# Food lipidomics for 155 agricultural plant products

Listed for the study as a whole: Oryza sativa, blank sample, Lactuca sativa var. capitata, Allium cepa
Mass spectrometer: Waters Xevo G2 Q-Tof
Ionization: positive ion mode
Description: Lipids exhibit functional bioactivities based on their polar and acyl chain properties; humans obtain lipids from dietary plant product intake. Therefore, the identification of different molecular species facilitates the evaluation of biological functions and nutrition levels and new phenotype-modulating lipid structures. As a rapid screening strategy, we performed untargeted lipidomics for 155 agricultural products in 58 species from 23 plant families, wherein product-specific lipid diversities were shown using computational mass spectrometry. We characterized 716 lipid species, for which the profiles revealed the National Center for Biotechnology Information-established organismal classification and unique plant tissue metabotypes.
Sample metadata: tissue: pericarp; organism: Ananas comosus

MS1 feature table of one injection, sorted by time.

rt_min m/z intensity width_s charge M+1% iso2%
5.87 799.233 7.0e2 3 1 72 -
5.87 687.674 5.8e2 5 - - -
5.87 813.931 4.2e2 4 - - -
5.87 615.573 4.0e2 3 - - -
5.88 654.639 1.4e3 3 - - -
5.88 756.662 1.3e3 4 - - -
5.88 716.622 1.3e3 9 - - -
5.88 170.129 1.3e3 21 - - -
5.88 688.496 9.6e2 5 - - -
5.88 755.658 7.7e2 5 - - -
5.88 743.709 5.0e2 6 - - -
5.89 697.598 1.6e3 10 - - -
5.89 886.536 1.1e3 3 - - -
5.89 885.541 9.3e2 3 - - -
5.89 830.709 8.5e2 4 - - -
5.89 898.170 7.9e2 3 - - -
5.89 682.635 5.6e2 5 - - -
5.89 577.518 5.3e2 3 - - -
5.89 812.631 5.3e2 8 - - -
5.89 655.625 5.2e2 4 - - -
5.89 341.303 4.6e2 5 - - -
5.89 623.535 4.4e2 3 - - -
5.90 876.162 6.8e2 8 - - -
5.90 697.485 6.2e2 3 - - -
5.90 207.162 3.9e2 2 - - -
5.90 139.123 3.8e2 18 - - -
5.91 687.172 1.2e3 8 - - -
5.91 190.959 7.2e2 12 - - -
5.91 784.678 6.6e2 7 - - -
5.91 1023.744 4.9e2 5 - - -
5.91 1075.774 4.4e2 3 - - -
5.92 784.667 7.0e2 6 - - -
5.92 757.674 6.6e2 6 - - -
5.92 301.226 3.7e2 4 - - -
5.92 529.479 3.7e2 5 - - -
5.93 784.574 1.6e3 7 3 117 -
5.93 687.845 8.8e2 8 - - -
5.93 873.642 7.1e2 8 - - -
5.93 1023.786 6.0e2 7 - - -
5.93 836.667 5.7e2 8 - - -
5.93 1074.808 4.3e2 13 - - -
5.93 529.463 1.5e3 4 - - -
5.93 876.675 1.4e3 4 - - -
5.93 742.631 1.2e3 4 1 68 -
5.93 451.356 1.1e3 5 - - -
5.93 758.570 9.9e2 10 1 40 -
5.93 641.594 9.1e2 7 - - -
5.93 877.699 6.5e2 8 - - -
5.93 693.522 6.2e2 9 - - -
5.93 839.658 6.0e2 4 - - -
5.93 530.457 5.3e2 5 - - -
5.93 799.679 4.9e2 3 - - -
5.93 811.626 4.1e2 8 - - -
5.94 756.654 1.0e3 6 - - -
5.94 799.633 9.9e2 6 - - -
5.94 688.473 7.7e2 2 - - -
5.94 427.376 5.7e2 14 - - -
5.94 800.627 3.9e2 3 - - -
5.96 760.596 1.2e3 10 - - -
5.96 898.722 9.2e2 8 - - -
5.96 844.697 7.4e2 5 1 66 -
5.97 568.509 1.6e3 5 1 44 -
5.97 296.260 1.1e3 5 - - -
5.97 672.502 7.0e2 6 3 134 -
5.97 577.506 6.2e2 3 - - -
5.97 782.574 4.9e2 3 - - -
5.97 882.692 4.6e2 6 - - -
5.97 575.497 4.3e2 16 - - -
5.98 861.661 1.3e3 7 1 65 18
5.98 604.511 7.6e2 6 - - -
5.98 912.704 6.0e2 4 - - -
5.98 111.091 5.5e2 15 - - -
5.99 560.473 1.1e3 3 - - -
5.99 755.540 6.6e2 4 - - -
5.99 190.964 5.7e2 4 - - -
6.00 786.596 9.0e2 7 1 58 -
6.00 980.774 7.8e2 7 1 69 -
6.00 715.519 7.4e2 3 - - -
6.00 859.715 6.4e2 5 - - -
6.00 908.726 4.8e2 7 - - -
6.00 183.149 4.2e2 5 - - -
6.00 840.650 1.3e3 3 - - -
6.00 558.456 1.3e3 4 - - -
6.00 769.894 1.3e3 7 3 167 -
6.00 391.287 1.2e3 4 - - -
6.00 760.582 1.0e3 17 - - -
6.00 973.641 9.8e2 7 1 97 -
6.00 875.649 9.1e2 6 - - -
6.00 1075.799 9.0e2 5 - - -
6.00 886.561 8.4e2 5 - - -
6.00 885.547 7.6e2 7 - - -
6.00 873.621 5.3e2 1 - - -
6.00 875.713 4.7e2 3 - - -
6.00 1073.775 4.0e2 8 - - -
6.01 831.701 9.9e2 3 - - -
6.01 575.504 7.4e2 10 - - -
6.01 821.691 6.0e2 2 - - -
6.01 997.782 6.0e2 5 - - -
6.01 724.679 4.2e2 4 - - -
6.01 915.567 3.8e2 4 - - -
6.01 853.632 3.8e2 5 2 108 -
6.02 823.634 1.4e3 5 - - -
6.02 1072.796 1.2e3 5 1 70 -
6.02 679.587 9.9e2 6 - - -
6.02 741.543 8.9e2 11 - - -
6.02 758.559 8.0e2 6 - - -
6.02 401.287 7.2e2 3 - - -
6.02 672.487 4.2e2 5 - - -
6.02 898.672 4.0e2 5 - - -
6.02 551.421 3.6e2 6 - - -
6.03 383.366 1.1e3 8 - - -
6.03 850.630 6.6e2 7 - - -
6.03 796.629 3.8e2 5 - - -
6.04 824.671 1.4e3 4 1 43 -
6.04 765.607 7.1e2 6 - - -
6.04 782.562 6.2e2 7 - - -
6.04 1123.818 6.1e2 6 1 82 -
6.04 384.376 5.3e2 5 - - -
6.04 765.640 4.5e2 6 - - -
6.04 761.579 4.3e2 7 - - -
6.05 756.223 1.2e3 6 - - -
6.05 979.232 6.9e2 7 - - -
6.05 594.541 6.6e2 5 - - -
6.05 667.600 6.5e2 6 - - -
6.05 886.538 6.2e2 6 1 87 -
6.05 756.556 5.9e2 8 - - -
6.05 630.582 5.3e2 8 - - -
6.05 755.671 3.8e2 4 - - -
6.07 1006.782 9.8e2 8 1 83 -
6.07 741.203 9.4e2 9 - - -
6.07 796.665 8.5e2 3 - - -
6.07 577.526 5.6e2 5 - - -
6.08 740.548 1.5e3 7 3 164 -
6.08 1053.745 1.3e3 12 - - -
6.08 672.617 6.6e2 3 - - -
6.08 824.624 5.9e2 6 - - -
6.09 715.502 9.2e2 10 - - -
6.09 575.497 7.7e2 11 - - -
6.09 719.532 5.4e2 17 - - -
6.09 1101.799 5.0e2 14 2 155 -
6.12 822.611 1.6e3 8 - - -
6.12 893.547 9.0e2 9 1 25 -
6.12 712.505 5.6e2 8 - - -
6.12 719.546 5.4e2 10 - - -
6.12 859.694 4.3e2 12 - - -
6.12 888.655 3.8e2 18 - - -
6.12 671.450 3.8e2 11 - - -
6.14 1080.800 7.2e2 7 - - -
6.14 190.955 7.2e2 10 - - -
6.14 765.622 4.9e2 7 - - -
6.14 871.856 4.4e2 9 - - -
6.18 188.959 1.0e3 67 - - -
6.18 797.662 8.0e2 8 - - -
6.18 872.735 7.4e2 12 - - -
6.18 1027.778 6.9e2 7 - - -
6.18 786.616 6.6e2 13 - - -
6.21 711.197 1.6e3 12 3 94 -
6.21 837.648 1.4e3 9 - - -
6.21 1011.788 1.0e3 6 - - -
6.21 1051.809 8.9e2 11 1 29 -
6.21 170.124 8.4e2 12 - - -
6.23 859.537 1.5e3 4 - - -
6.23 889.676 9.6e2 6 - - -
6.23 1057.791 8.6e2 11 2 166 -
6.23 840.657 8.4e2 15 - - -
6.23 1059.768 4.5e2 9 - - -
6.25 911.680 1.4e3 12 2 121 -
6.25 696.513 1.0e3 10 3 107 -
6.25 913.185 3.7e2 9 - - -
6.27 147.932 1.3e3 15 - - -
6.27 718.533 1.2e3 18 - - -
6.27 864.673 9.0e2 7 - - -
6.27 552.429 6.2e2 6 - - -
6.27 697.510 5.9e2 5 - - -
6.27 171.149 4.5e2 8 - - -
6.29 391.282 1.6e3 25 - - -
6.29 766.640 1.0e3 8 - - -
6.29 889.661 9.3e2 8 - - -
6.29 571.464 6.0e2 4 - - -
6.29 1015.233 3.7e2 10 - - -
6.30 170.130 1.1e3 11 - - -
6.30 693.515 9.0e2 5 - - -
6.30 670.574 8.5e2 7 - - -
6.30 840.673 5.8e2 6 - - -
6.30 295.299 5.2e2 4 - - -
6.30 569.563 4.9e2 4 - - -
6.32 169.129 1.2e3 7 - - -
6.32 298.272 1.1e3 7 - - -
6.32 190.960 9.0e2 11 - - -
6.32 870.703 8.8e2 9 1 66 -
6.32 890.684 7.8e2 9 - - -
6.32 273.260 4.6e2 7 - - -
6.33 1063.811 1.1e3 7 - - -
6.33 1037.783 7.3e2 9 - - -
6.33 685.586 5.2e2 7 - - -
6.33 712.487 4.0e2 10 - - -
6.34 843.646 1.3e3 5 - - -
6.34 868.665 8.8e2 8 - - -
6.34 167.035 6.6e2 5 - - -
6.34 779.234 5.0e2 4 - - -
